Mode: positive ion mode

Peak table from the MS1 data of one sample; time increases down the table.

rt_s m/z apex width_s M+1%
976 530.438 1.1e1 5 -
977 638.657 4.1e1 8 -
977 643.602 1.7e1 5 -
977 477.424 1.1e1 5 -
977 552.553 5.6e1 8 -
977 662.653 4.0e1 8 -
977 607.595 3.9e1 5 -
977 644.607 3.4e1 2 -
977 546.510 2.9e1 5 -
977 539.529 2.8e1 3 -
977 600.556 2.5e1 6 -
977 525.524 2.2e1 6 -
977 523.509 1.7e1 9 -
977 170.102 1.4e1 7 -
977 505.455 1.4e1 5 -
978 338.350 6.0e1 14 -
978 646.627 4.2e1 6 -
978 589.548 3.6e1 6 -
978 678.703 3.5e1 5 -
978 549.510 2.9e1 5 -
978 575.541 1.9e1 4 -
978 509.482 1.9e1 5 -
978 680.726 1.7e1 5 -
978 497.491 1.6e1 7 -
978 562.529 4.7e1 17 -
978 143.965 4.6e1 16 -
978 537.521 2.4e1 12 -
979 622.632 5.6e1 16 -
979 620.620 5.3e1 6 -
979 602.575 4.6e1 4 -
979 538.526 3.7e1 5 -
979 579.557 3.5e1 4 -
979 143.961 3.3e1 5 -
979 103.960 2.9e1 10 -
979 406.335 2.6e1 3 -
979 663.664 2.1e1 4 -
979 518.474 1.8e1 6 -
979 171.154 1.6e1 4 -
979 504.456 1.4e1 4 -
979 245.888 1.3e1 6 -
979 186.980 1.3e1 5 -
979 648.649 4.6e1 17 -
979 579.570 3.8e1 13 -
979 536.512 3.6e1 6 -
979 588.558 3.3e1 5 -
979 706.711 2.3e1 4 -
979 521.486 2.2e1 7 -
979 113.016 1.7e1 3 -
980 604.585 5.1e1 7 -
980 136.024 3.2e1 5 -
980 520.483 2.9e1 5 -
980 507.268 1.8e1 4 -
980 544.482 1.5e1 7 -
980 105.957 1.4e1 5 -
980 564.552 5.8e1 11 -
980 577.541 4.0e1 8 -
980 662.663 3.6e1 14 -
980 607.604 3.1e1 4 -
980 656.617 2.8e1 8 -
980 635.650 2.2e1 5 -
980 182.970 2.2e1 5 -
980 555.570 2.0e1 5 -
981 567.564 3.6e1 13 -
981 563.532 3.5e1 17 -
981 676.671 3.2e1 5 -
981 631.591 3.1e1 6 -
981 586.537 2.6e1 3 -
981 141.988 2.3e1 4 -
981 667.568 1.1e1 5 -
981 609.609 3.3e1 5 -
981 569.584 2.0e1 3 -
982 596.618 3.8e1 5 -
982 245.879 1.4e1 5 -
982 129.992 1.2e1 6 -
982 451.410 1.0e1 4 -
982 550.541 5.5e1 14 -
982 566.562 5.1e1 10 -
982 538.536 4.3e1 4 -
982 545.487 1.5e1 3 -
982 365.110 1.1e1 5 -
983 136.023 2.9e1 8 -
983 639.659 2.2e1 6 -
983 687.656 1.8e1 3 -
983 259.155 1.1e1 3 -
983 620.612 5.4e1 5 -
983 650.661 4.3e1 7 -
983 146.981 4.3e1 11 -
983 553.551 3.1e1 5 -
983 182.192 2.4e1 16 -
983 684.649 2.4e1 3 -
983 641.550 1.7e1 4 -
983 142.991 1.4e1 6 -
983 481.458 1.3e1 6 -
984 578.565 5.8e1 8 -
984 592.584 5.8e1 14 -
984 702.683 2.1e1 3 -
984 541.564 1.4e1 5 -
984 616.575 4.4e1 8 -
984 602.565 3.8e1 3 -
984 665.673 1.9e1 5 -
985 721.381 4.6e1 2 -
985 336.328 3.5e1 6 -
985 522.505 3.0e1 8 -
985 136.028 2.8e1 5 -
985 583.609 2.8e1 4 -
985 102.077 1.9e1 5 -
985 513.536 1.4e1 7 -
985 621.613 3.3e1 9 -
985 584.612 3.0e1 5 -
985 574.544 2.9e1 6 -
985 526.542 2.5e1 5 -
985 528.547 1.9e1 5 -
985 186.986 1.3e1 4 -
986 536.517 3.7e1 5 -
986 273.168 2.8e1 7 -
986 598.515 1.9e1 5 -
986 105.953 1.5e1 2 -
986 517.452 1.5e1 4 -
986 339.357 1.3e1 8 -
986 580.573 5.6e1 5 -
986 508.483 2.2e1 4 -
986 406.336 2.0e1 3 -
986 671.615 1.7e1 7 -
987 564.540 5.3e1 7 -
987 112.082 1.0e1 4 -
987 610.616 4.0e1 5 -
987 525.520 2.6e1 6 -
987 615.556 2.5e1 8 -
987 672.659 2.4e1 3 -
988 634.636 3.9e1 4 -
988 569.590 2.5e1 8 -
988 559.501 2.4e1 8 -
988 677.666 2.1e1 4 -
988 696.649 2.1e1 6 48
988 746.751 1.3e1 6 -
988 638.214 2.9e1 7 -
988 633.618 2.2e1 3 -
988 613.181 1.9e1 5 -
988 583.619 1.8e1 4 -
988 744.581 1.5e1 4 -
988 693.717 1.4e1 3 -
988 229.143 1.2e1 8 -
989 596.608 4.9e1 4 -
989 622.640 4.6e1 5 -
989 624.210 3.0e1 10 -
989 547.499 2.7e1 7 -
989 567.565 2.7e1 7 -
989 215.130 1.7e1 5 -
989 545.478 1.6e1 7 -
989 514.535 1.2e1 7 -
989 638.227 3.6e1 5 -
989 674.659 3.3e1 8 -
989 649.655 3.1e1 5 -
989 663.640 2.7e1 5 -
989 217.109 2.1e1 8 -
990 589.543 2.5e1 4 -
990 702.709 2.1e1 5 -
990 639.220 1.6e1 5 -
990 723.628 1.3e1 4 -
990 142.102 1.2e1 7 -
990 124.088 1.2e1 4 -
990 494.468 1.1e1 4 -
990 604.582 5.3e1 4 -
990 634.627 5.2e1 15 -
990 568.584 4.9e1 13 -
990 524.519 3.3e1 6 -
990 546.506 2.2e1 5 -
990 665.687 1.7e1 7 -
990 498.501 1.7e1 2 -
990 645.603 1.7e1 4 -
990 575.423 1.2e1 5 -
991 582.596 4.6e1 5 -
991 548.515 2.9e1 3 -
991 692.701 2.5e1 7 -
991 594.599 5.3e1 7 -
991 608.606 4.7e1 4 -
991 650.670 3.6e1 4 -
991 688.666 3.1e1 8 -
991 637.641 2.8e1 12 -
991 706.695 2.8e1 5 -
991 520.490 2.5e1 4 -
991 535.506 2.2e1 7 -
991 613.193 1.8e1 3 -
991 701.681 1.8e1 4 -
991 518.453 1.7e1 5 -
991 558.511 1.4e1 5 -
992 619.592 3.5e1 14 -
992 678.689 3.3e1 6 -
992 102.085 2.5e1 7 -
992 614.572 2.1e1 3 -
992 584.514 1.5e1 4 -
992 406.336 2.5e1 8 -
992 157.088 1.1e1 6 -
993 606.594 5.9e1 19 -
993 580.575 5.2e1 7 -
993 676.682 3.4e1 6 -
993 592.574 5.2e1 7 -
993 638.647 4.5e1 9 -
993 632.597 4.1e1 5 -
993 554.561 4.1e1 11 -
